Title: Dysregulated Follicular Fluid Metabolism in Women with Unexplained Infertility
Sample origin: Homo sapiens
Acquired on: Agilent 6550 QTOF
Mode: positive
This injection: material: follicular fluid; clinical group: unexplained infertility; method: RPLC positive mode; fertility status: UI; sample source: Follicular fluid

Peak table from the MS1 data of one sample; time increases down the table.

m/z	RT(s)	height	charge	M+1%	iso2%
200.0902	236	9.8e2	-	-	-
235.0915	236	9.2e2	-	-	-
143.0365	236	8.1e2	-	-	-
250.7994	236	8.1e2	-	-	-
221.1116	236	7.2e2	-	-	-
251.1243	236	6.8e2	-	-	-
156.9754	236	6.4e2	-	-	-
134.8838	236	6.4e2	-	-	-
338.3368	236	6.0e2	-	-	-
297.1296	236	6.0e2	-	-	-
235.0710	236	5.7e2	-	-	-
221.0750	236	5.2e2	-	-	-
191.0112	239	9.5e3	1	10	-
183.0992	239	2.7e3	-	-	-
224.1255	239	2.3e3	-	-	-
169.0833	239	1.9e3	-	-	-
167.1035	239	1.8e3	-	-	-
107.0835	239	1.8e3	-	-	-
217.1666	239	1.8e3	-	-	-
159.1125	239	1.7e3	-	-	-
185.1141	239	1.7e3	-	-	-
124.0828	239	1.7e3	-	-	-
115.0736	239	1.6e3	-	-	-
137.0937	239	1.6e3	-	-	-
186.1092	239	1.5e3	-	-	-
133.0988	239	1.5e3	-	-	-
193.1194	239	1.5e3	-	-	-
121.0989	239	1.4e3	-	-	-
222.1099	239	1.2e3	-	-	-
206.0982	239	1.1e3	-	-	-
249.1161	239	1.1e3	-	-	-
154.0445	239	1.1e3	-	-	-
318.1055	239	1.1e3	-	-	-
131.0832	239	1.0e3	-	-	-
233.1141	239	8.7e2	-	-	-
192.9260	239	7.5e2	-	-	-
148.0933	239	7.2e2	-	-	-
255.1546	239	6.7e2	-	-	-
520.5012	239	6.1e2	-	-	-
268.1506	239	5.9e2	-	-	-
294.2429	239	5.6e2	-	-	-
244.1511	239	5.6e2	-	-	-
180.0179	239	5.2e2	-	-	-
171.1465	242	1.0e4	-	-	-
217.1011	242	1.0e4	-	-	-
102.1259	242	5.8e3	-	-	-
249.1422	242	5.5e3	-	-	-
125.0939	242	2.3e3	-	-	-
245.1238	242	2.0e3	-	-	-
153.0889	242	1.8e3	-	-	-
203.0813	242	1.6e3	-	-	-
183.1454	242	1.6e3	-	-	-
237.1448	242	1.5e3	-	-	-
141.0890	242	1.4e3	-	-	-
155.1041	242	1.4e3	-	-	-
329.1519	242	1.4e3	-	-	-
177.1245	242	1.2e3	-	-	-
199.0905	242	1.2e3	-	-	-
352.2286	242	1.1e3	-	-	-
313.1577	242	8.5e2	-	-	-
218.1710	245	6.2e3	-	-	-
215.0854	245	4.4e3	-	-	-
915.3095	248	2.9e3	-	-	-
718.1991	248	2.8e3	1	48	-
456.0966	248	1.5e3	-	-	-
450.1058	252	1.0e4	1	25	35
137.0451	252	9.9e3	-	-	-
151.0728	252	9.7e3	-	-	-
413.0978	252	9.1e3	1	26	-
665.2414	252	8.1e3	2	60	-
152.1043	252	8.1e3	-	-	-
701.2215	252	7.7e3	1	33	-
175.0130	252	7.1e3	-	-	-
709.1999	252	6.6e3	1	31	43
133.0001	252	5.8e3	-	-	-
337.1154	252	5.6e3	-	-	-
103.0526	252	5.4e3	-	-	-
994.3750	252	5.4e3	1	36	-
173.0540	252	5.3e3	-	-	-
131.0471	252	5.3e3	-	-	-
355.0567	252	5.2e3	-	-	-
122.0576	252	5.1e3	-	-	-
217.0800	252	5.0e3	-	-	-
725.1705	252	5.0e3	1	47	38
402.0929	252	5.0e3	-	-	-
109.0503	252	4.6e3	-	-	-
150.0552	252	4.5e3	-	-	-
831.7919	252	3.9e3	2	86	-
139.0364	252	3.7e3	-	-	-
392.0638	252	3.6e3	-	-	-
990.8609	252	3.4e3	-	-	-
460.1338	252	3.2e3	-	-	-
385.0671	252	3.1e3	-	-	-
178.0318	252	3.0e3	-	-	-
184.9967	252	2.8e3	-	-	-
160.9651	252	2.7e3	-	-	-
378.0786	252	2.7e3	-	-	-
993.8656	252	2.6e3	-	-	-
313.0764	252	2.5e3	-	-	-
150.0885	252	2.5e3	-	-	-
